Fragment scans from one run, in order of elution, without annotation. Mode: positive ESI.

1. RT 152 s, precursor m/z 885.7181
321.2100   40.58, 339.2200   13.67
603.4654   100.00, 765.4529   1.11
825.5007   2.15, 885.7201   21.26

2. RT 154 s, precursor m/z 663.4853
184.0729   3.96, 321.2108   89.65
339.2202   27.56, 381.2319   7.11
603.4660   100.00

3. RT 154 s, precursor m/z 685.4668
184.0766   1.46, 219.1776   1.60
221.0873   1.61, 321.2111   4.08
355.0708   2.71, 356.0775   2.71
403.2078   14.44, 403.2362   1.44
421.2199   2.95, 429.0857   1.49
430.0938   3.98, 625.1907   3.60
625.3284   1.80, 625.4174   5.55
625.4509   100.00, 643.4503   6.08
661.3400   3.70, 662.3293   5.25
662.3476   2.78, 668.3190   9.30

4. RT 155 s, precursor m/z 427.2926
59.0623   41.96, 149.0239   22.71
165.0863   10.36, 165.0990   23.91
175.1095   19.70, 208.0990   5.37
307.2198   13.05, 349.2376   6.95
386.2223   7.31, 427.2909   100.00

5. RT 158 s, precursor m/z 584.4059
163.1111   2.16, 203.1426   3.15
204.1464   1.34, 219.1743   100.00
220.1775   71.48, 511.2985   2.29
549.4462   1.03, 567.3644   1.89

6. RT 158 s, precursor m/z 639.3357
147.1143   1.19, 337.0233   4.51
338.0281   4.98, 339.0295   3.14
393.0854   4.27, 394.0918   4.16
395.0939   4.20, 469.1179   2.22
470.1213   3.92, 471.1248   3.36
525.1802   2.78, 526.1849   11.96
527.1851   22.44, 581.2427   3.65
582.2485   24.17, 583.2479   100.00
622.3136   7.89, 637.2576   2.00

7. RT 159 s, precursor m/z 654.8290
147.1170   1.01, 239.0470   1.10
337.0249   9.73, 393.0876   9.57
469.1184   6.01, 525.1811   28.56
581.2425   87.55, 582.2491   3.45
635.2618   1.56, 637.3046   100.00
638.3130   8.81

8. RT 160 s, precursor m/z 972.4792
525.1795   2.02, 581.2423   16.00
637.3055   100.00, 654.3315   24.98
972.4828   17.18

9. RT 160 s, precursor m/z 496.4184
57.0803   4.35, 81.0691   1.29
83.0883   3.93, 89.0626   8.82
104.1089   20.53, 133.0854   26.07
177.1074   5.74, 177.1210   3.83
184.0723   64.24, 283.1750   71.19
313.2701   5.09, 442.3727   24.19
461.3863   9.26, 461.3969   15.44
478.3354   45.58, 478.4000   12.57
479.3936   57.09, 479.4121   21.36
496.4212   100.00

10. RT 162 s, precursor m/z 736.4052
100.1123   11.23, 736.4074   100.00

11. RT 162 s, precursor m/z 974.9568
525.1829   3.63, 527.1824   1.05
581.2438   15.55, 582.2478   8.42
583.2464   6.00, 584.2478   1.47
637.3043   100.00, 638.3098   50.39
639.3120   39.18, 640.3170   18.76
641.3167   5.29, 642.3243   1.35
644.3261   1.16, 654.3288   16.88
655.3434   9.00, 656.3318   9.12
657.3451   4.57, 658.3211   1.46
659.2869   66.60, 735.2631   1.24
966.4414   1.42, 974.9655   52.49

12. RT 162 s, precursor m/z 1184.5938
119.0856   2.48, 263.1261   1.03
307.1198   2.55, 397.2007   6.76
411.1789   3.99, 531.2744   100.00
548.3030   12.49, 637.3064   6.95
654.3213   1.54, 659.2938   1.07
1184.5958   44.26

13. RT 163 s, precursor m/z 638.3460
337.0238   7.83, 338.0271   3.96
393.0861   6.47, 394.0888   5.29
469.1159   2.68, 470.1199   4.26
525.1789   10.03, 526.1822   27.94
581.2412   19.25, 582.2457   100.00
621.3066   1.42, 636.2622   1.41

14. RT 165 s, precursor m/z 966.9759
277.2163   1.99, 295.2288   1.29
313.1431   1.15, 330.2633   3.30
330.3023   1.37, 525.1821   1.72
581.2415   16.41, 581.2919   1.15
582.2488   1.82, 635.4701   1.72
637.3052   100.00, 638.3091   5.36
639.3090   1.82, 643.3130   12.76
654.3350   22.05, 659.2700   2.64
660.3126   3.34, 661.3184   9.15
695.3515   1.44, 696.3735   2.35
958.4563   6.77, 966.9692   45.09

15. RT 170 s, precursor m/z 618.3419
88.0775   5.64, 88.1130   100.00
119.0869   7.50, 263.1327   9.29
283.1893   1.93, 337.2385   7.36
337.2510   5.52, 367.9178   4.39
397.1963   3.42, 513.9307   5.19
531.2619   33.98, 564.4069   5.44
566.7380   4.09, 581.4270   4.14
582.4202   4.14

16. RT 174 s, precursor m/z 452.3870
59.0595   1.62, 88.1118   1.98
89.0636   16.92, 119.0827   2.30
133.0851   8.92, 184.0813   5.72
239.1486   100.00, 271.9414   22.02
351.1920   3.95, 399.3230   4.21
417.2218   21.53, 417.3344   33.03
435.3606   11.73, 435.3771   27.86

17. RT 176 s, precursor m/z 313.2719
91.0552   100.00, 93.0749   8.95
125.0985   2.83, 130.9370   3.86
131.0863   4.82, 149.0227   95.02
149.0970   4.12, 153.0957   5.22
165.1252   3.25, 179.1487   6.77
181.1547   3.40, 205.0842   42.85
209.1538   4.88, 245.2270   5.28
245.2426   6.60, 263.2357   6.84
271.9391   6.95, 295.1897   5.79
295.2238   7.72, 296.2155   7.25
299.2620   2.92, 313.2759   29.35

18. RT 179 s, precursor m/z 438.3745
89.0616   16.28, 89.0727   5.23
125.0957   8.96, 133.0832   16.17
149.0228   7.53, 172.9440   4.86
177.1095   6.56, 181.0824   3.73
195.1200   6.46, 239.1490   86.72
255.9930   5.92, 256.9659   20.75
257.9615   7.42, 271.9819   4.57
317.9938   6.59, 318.0404   13.18
403.2526   9.28, 403.3408   8.66
421.2238   5.69, 421.3165   11.38
421.3506   43.33, 438.3753   100.00

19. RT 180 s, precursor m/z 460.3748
119.0853   18.63, 164.0658   5.04
195.1417   22.00, 339.9812   21.78
363.3126   22.52, 380.3357   46.07
387.2481   12.92, 400.2412   15.76
407.3874   17.22, 415.2104   37.44
425.2334   24.37, 460.3731   100.00

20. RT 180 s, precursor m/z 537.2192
83.0510   2.61, 99.0260   3.46
117.0377   3.64, 128.9736   2.55
147.0175   2.45, 159.0213   6.94
181.0071   8.01, 181.0182   2.27
211.0170   49.90, 215.0824   8.56
215.0944   3.21, 229.0270   25.15
269.1363   3.32, 274.9904   17.22
300.0606   2.53, 372.9377   14.31
403.2085   3.38, 414.9717   2.75
425.1021   10.07, 475.1829   2.94
481.1575   100.00, 482.0310   2.96

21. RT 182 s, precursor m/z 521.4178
120.0873   3.00, 279.1414   13.72
338.9464   5.04, 349.3105   20.46
479.2896   11.99, 504.2852   24.58
521.4227   100.00

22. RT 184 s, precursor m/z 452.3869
89.0609   25.42, 133.0904   7.76
153.0546   4.16, 239.1498   100.00
399.3209   33.62, 417.3019   6.87
435.2313   14.04, 435.3579   63.18
452.3858   67.48

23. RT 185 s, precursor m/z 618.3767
88.0784   3.79, 88.1123   45.75
119.0849   2.53, 119.0981   0.97
133.0660   1.36, 153.0625   0.73
161.1297   1.75, 307.1167   0.52
497.9644   1.98, 531.2753   11.82
564.4130   1.41, 573.3298   1.42
582.4255   5.71, 600.4490   8.94
618.3828   100.00

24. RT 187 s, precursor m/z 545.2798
133.0993   1.21, 165.0236   1.34
165.0376   4.03, 183.0450   12.73
229.0051   40.67, 379.1031   14.25
435.1746   100.00, 439.2036   8.76
527.1271   2.40

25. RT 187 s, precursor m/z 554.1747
207.0302   8.02, 223.0641   37.52
225.0419   6.51, 266.9968   25.44
268.9888   1.78, 281.0508   30.25
285.0107   8.23, 297.0790   8.14
297.0957   1.87, 299.0582   7.50
324.9906   1.95, 353.9648   7.14
355.0689   55.71, 371.1015   100.00
537.1437   8.80, 554.1691   1.91

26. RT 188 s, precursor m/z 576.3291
111.0429   2.57, 119.0845   35.40
133.0657   4.92, 149.1323   1.49
263.1370   9.88, 397.2087   18.20
425.2362   2.51, 531.2756   80.96
559.2974   25.90, 576.3337   100.00

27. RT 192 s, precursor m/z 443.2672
56.9658   1.34, 98.9763   1.37
309.2107   31.23, 322.1952   4.25
323.2253   100.00, 324.1818   2.84
327.2217   17.18, 341.2343   30.81
359.2348   8.23, 382.0212   3.08
383.2450   14.45, 383.2570   4.14
383.2792   3.48, 401.2594   12.82
443.2672   40.82

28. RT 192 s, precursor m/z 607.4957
165.0924   2.60, 323.2237   100.00
341.2369   49.29, 343.2324   2.50
359.2542   3.84, 435.2606   1.41
487.2232   2.98, 510.4006   3.05
529.2310   3.11, 547.2146   1.58
607.4975   82.37

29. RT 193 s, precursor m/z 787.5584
309.2090   13.90, 323.2179   0.88
323.2316   1.06, 327.2184   5.57
345.2318   1.12, 383.2450   7.70
401.2569   3.59, 441.8573   1.03
443.2669   81.64, 461.2747   2.41
475.3081   2.01, 607.4995   1.56
635.4873   4.66, 635.5151   2.09
653.5023   7.43, 667.5178   24.57
671.5209   1.71, 685.5414   1.31
727.5367   38.53, 787.5555   100.00

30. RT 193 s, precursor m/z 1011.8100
309.2087   3.30, 327.2197   1.61
383.2484   1.97, 401.2571   1.71
635.4913   2.66, 653.5007   3.35
667.5168   100.00, 685.5283   4.03
727.5388   14.32, 951.7855   2.98
1011.8093   94.97

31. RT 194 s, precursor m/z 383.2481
56.9700   1.26, 98.9760   1.17
322.2070   1.72, 323.2255   100.00
325.3212   1.08, 341.2377   47.88
359.2455   4.50, 383.2498   24.77

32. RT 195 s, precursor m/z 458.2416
145.9788   9.97, 157.9736   2.59
163.9927   5.28, 205.9955   21.57
324.1861   33.42, 327.2894   7.46
327.3136   3.73, 338.1932   20.86
338.2124   7.59, 342.1892   15.27
398.2160   16.47, 458.2438   100.00

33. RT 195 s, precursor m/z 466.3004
57.0675   2.46, 88.1133   4.59
97.1037   6.42, 253.2477   15.55
343.1987   21.12, 405.2326   9.83
406.2310   29.54, 431.2390   6.76
431.2692   100.00, 449.2696   15.53
466.2939   45.70

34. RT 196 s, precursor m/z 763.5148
309.2095   12.95, 327.2172   5.52
383.2457   11.15, 401.2554   11.98
419.1909   1.28, 419.2209   8.12
419.2664   2.30, 475.2928   1.34
630.4438   1.26, 635.4894   10.42
653.4989   26.56, 667.5004   2.26
667.5228   5.08, 690.4696   1.64
703.4513   0.99, 719.5587   0.67
727.5332   20.73, 761.0438   1.03
763.5132   100.00

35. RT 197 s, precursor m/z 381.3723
57.0727   31.51, 135.1156   21.55
260.9600   29.96, 260.9976   14.98
323.2274   100.00

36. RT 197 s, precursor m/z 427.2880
69.0750   24.74, 175.0498   19.69
307.2505   13.05, 427.2831   100.00

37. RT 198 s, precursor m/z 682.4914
103.0872   6.61, 324.1833   18.55
327.2948   3.92, 338.1916   8.98
338.2088   1.99, 338.2538   11.97
430.2539   13.50, 622.4611   13.54
629.4772   5.44, 664.4745   33.54
665.4917   2.80, 682.4891   100.00

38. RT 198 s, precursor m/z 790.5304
184.0750   81.95, 446.2314   90.04
446.2450   24.44, 446.3815   12.67
605.5407   22.15, 730.2690   8.11
730.4816   24.31, 730.5513   24.31
730.5780   8.11, 772.5336   100.00

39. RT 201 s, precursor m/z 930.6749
350.3057   5.75, 350.3168   2.88
351.3096   61.43, 368.2061   0.98
531.2780   2.36, 539.2761   3.57
540.4698   1.19, 585.3828   4.96
586.3779   64.79, 604.3841   3.78
756.4418   4.23, 766.4896   1.42
867.4530   6.03, 868.4155   4.53
868.5258   3.02, 870.3485   6.05
888.3947   3.05, 912.5659   1.55
930.6662   100.00

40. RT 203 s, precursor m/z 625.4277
166.0970   5.58, 296.9547   1.36
349.2491   4.42, 432.3899   4.10
463.1320   2.54, 501.1865   2.65
505.3356   1.77, 506.3450   3.55
521.2152   6.30, 521.2386   8.09
521.2845   8.09, 537.2946   3.65
563.1848   3.74, 565.1861   13.11
565.2314   4.68, 565.3756   23.41
565.3943   5.62, 581.2205   2.85
607.4568   7.77, 608.3412   0.97
608.4579   1.94, 625.4299   100.00

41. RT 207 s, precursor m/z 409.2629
57.0685   1.69, 71.0855   1.88
71.0955   5.64, 113.1332   2.37
114.1343   3.58, 149.0230   100.00
150.0245   33.57, 223.1071   3.33
280.1596   18.01, 349.2365   62.70
349.2527   11.47, 367.2509   41.70
392.2868   43.55, 409.2586   37.89

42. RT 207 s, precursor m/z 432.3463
89.0616   8.45, 107.0798   2.85
107.0871   1.43, 119.0842   13.53
135.0798   14.40, 138.0540   8.09
166.0514   63.62, 281.1343   2.31
281.1479   11.54, 415.2134   42.48
415.2474   35.08, 432.3487   100.00

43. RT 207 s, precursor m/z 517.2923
119.0844   55.17, 133.0646   13.63
217.1282   17.42, 235.1496   6.04
237.1600   18.20, 237.1718   30.34
247.1245   24.78, 293.1443   20.25
337.2424   14.47, 397.2788   15.71
397.3224   7.85, 455.3519   50.45
456.9510   33.69, 457.2724   56.16
473.3700   100.00

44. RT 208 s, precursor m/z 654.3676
165.0305   1.33, 353.1862   7.62
525.2119   2.54, 581.2755   15.30
637.3385   100.00, 654.3649   14.95

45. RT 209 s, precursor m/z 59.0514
59.0646   100.00

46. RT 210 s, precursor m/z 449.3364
59.0629   100.00, 300.9488   2.56
449.3402   86.04

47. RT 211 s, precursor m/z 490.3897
55.0561   3.06, 100.1132   100.00
209.1191   29.83, 256.9604   26.46
371.2657   55.66

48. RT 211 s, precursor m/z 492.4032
60.0808   3.00, 100.1111   1.55
102.1283   100.00, 251.0415   3.68
251.0602   5.52, 307.1164   17.65
363.1737   34.18, 419.2299   28.56
419.2606   7.93, 475.2931   38.84
475.3086   35.96, 490.8068   5.15
492.4038   37.21

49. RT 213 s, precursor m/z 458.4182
88.1119   20.94, 118.0927   3.36
155.0304   12.82, 156.0378   5.15
173.0455   22.12, 174.0457   13.59
257.9664   1.65, 285.1644   34.20
286.1689   16.83, 315.1812   14.62
397.2867   9.58, 397.9564   10.27
398.2577   4.11, 398.2958   100.00
416.3129   35.01, 441.3095   2.16
441.3293   13.70, 458.4188   13.23

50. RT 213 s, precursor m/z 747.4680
163.1124   4.61, 219.1735   3.12
276.0972   10.74, 294.1096   7.22
382.1434   1.32, 400.1498   8.65
438.2014   7.87, 456.2150   1.45
488.1781   1.99, 506.1904   38.89
544.2343   2.10, 562.2520   49.19
564.0583   1.61, 600.3207   7.82
618.3161   100.00, 674.3761   32.20
686.1975   1.77, 730.4302   26.32
747.4701   60.55

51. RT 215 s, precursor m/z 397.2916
71.0862   3.21, 119.0822   6.23
119.0936   4.15, 120.0790   2.78
149.0232   22.11, 150.0307   11.54
155.0319   21.77, 173.0418   17.15
256.9659   23.08, 274.9751   8.41
276.9468   8.44, 285.1707   16.05
303.1721   6.62, 318.9420   6.79
337.2354   6.98, 337.2462   6.98
355.2590   11.95, 379.3022   2.47
380.2116   8.65, 397.2930   100.00

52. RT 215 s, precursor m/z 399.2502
180.9790   6.28, 199.0725   37.38
256.9649   14.95, 269.0159   15.30
287.1119   7.90, 299.1581   24.21
338.9719   100.00

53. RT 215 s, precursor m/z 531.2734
69.0391   1.22, 81.0380   1.77
119.0851   53.22, 133.0644   13.34
135.0771   2.57, 145.1003   2.96
157.0429   1.23, 235.1464   3.76
243.1029   3.82, 261.1148   3.17
263.1345   6.99, 263.1530   3.18
279.1271   2.46, 307.1130   1.72
397.2093   5.38, 411.1727   5.97
411.1903   12.94, 471.1653   1.07
531.2720   100.00

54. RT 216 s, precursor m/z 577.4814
119.0871   8.47, 173.1512   4.25
279.2344   7.29, 357.3022   3.67
391.3582   26.05, 401.3513   3.88
405.3972   3.90, 411.3125   5.90
412.1759   5.91, 449.3576   8.22
449.3725   4.11, 531.2581   4.47
531.2922   3.35, 532.2766   19.76
532.3011   3.36, 541.4482   8.84
559.0777   4.59, 559.4681   36.50
559.4945   6.50, 560.3091   15.30
560.4663   7.65, 577.4745   100.00

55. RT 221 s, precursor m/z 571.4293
177.1105   14.32, 181.1252   6.03
321.2385   6.43, 363.0135   6.84
413.2664   82.94, 413.2848   13.67
433.3233   11.20, 433.3362   28.94
450.9162   7.62, 451.3094   15.24
451.3453   100.00, 467.2402   5.82
469.3628   9.72, 490.4769   19.86
511.2335   30.41, 511.3292   18.25
511.3591   8.11, 511.3944   16.22
518.4787   6.12, 535.4628   8.30
553.3463   10.55, 562.9152   34.05

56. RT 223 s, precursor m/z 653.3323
181.0266   1.91, 197.0041   1.59
255.0254   1.81, 329.0911   10.11
352.9983   4.53, 369.1846   12.34
385.1552   2.78, 409.0668   7.26
413.2631   2.88, 447.1561   2.00
447.1791   5.99, 471.2303   1.85
485.0903   7.39, 541.1596   44.40
597.2172   100.00, 636.3455   2.14

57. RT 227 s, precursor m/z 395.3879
59.0618   4.77, 83.0821   3.40
89.0610   3.52, 95.0824   3.63
97.1064   7.34, 129.0864   4.23
149.0177   11.37, 150.0256   13.70
151.0259   8.40, 170.0397   14.58
175.1056   4.93, 195.1215   16.48
247.2422   5.86, 274.9367   12.35
292.9379   12.75, 292.9560   9.57
334.9889   17.05, 360.2951   10.61
377.3135   7.24, 377.3382   7.24
378.3299   10.87, 395.3839   100.00

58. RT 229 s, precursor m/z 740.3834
88.1133   13.79, 413.2598   4.69
414.2617   2.35, 620.4117   1.44
740.3882   100.00

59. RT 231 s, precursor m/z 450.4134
59.0628   55.76, 60.0663   8.62
71.0855   1.97, 89.0603   6.63
133.0841   2.48, 151.0962   18.23
207.0344   2.53, 266.9995   3.19
281.0463   1.96, 285.0104   5.93
295.2238   2.01, 329.3090   1.77
341.0244   2.88, 341.0555   13.15
341.0717   1.80, 347.3157   100.00
351.2534   4.02, 415.2818   2.78
415.3603   11.53, 433.1586   7.71
433.3264   1.63, 433.3846   22.74

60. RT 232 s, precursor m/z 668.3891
119.0872   4.90, 165.0267   1.92
195.1357   1.39, 235.1445   1.91
235.1658   1.53, 237.1637   15.19
297.1301   1.51, 353.1801   1.64
353.2003   3.75, 413.1978   2.54
503.9374   1.68, 548.2517   1.17
595.2902   11.57, 597.3184   1.22
608.4106   1.23, 624.1625   1.25
651.3532   100.00, 668.3943   10.32

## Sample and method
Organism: Homo sapiens
Clinical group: metabolic syndrome
Time: visit 4
Material: plasma
Data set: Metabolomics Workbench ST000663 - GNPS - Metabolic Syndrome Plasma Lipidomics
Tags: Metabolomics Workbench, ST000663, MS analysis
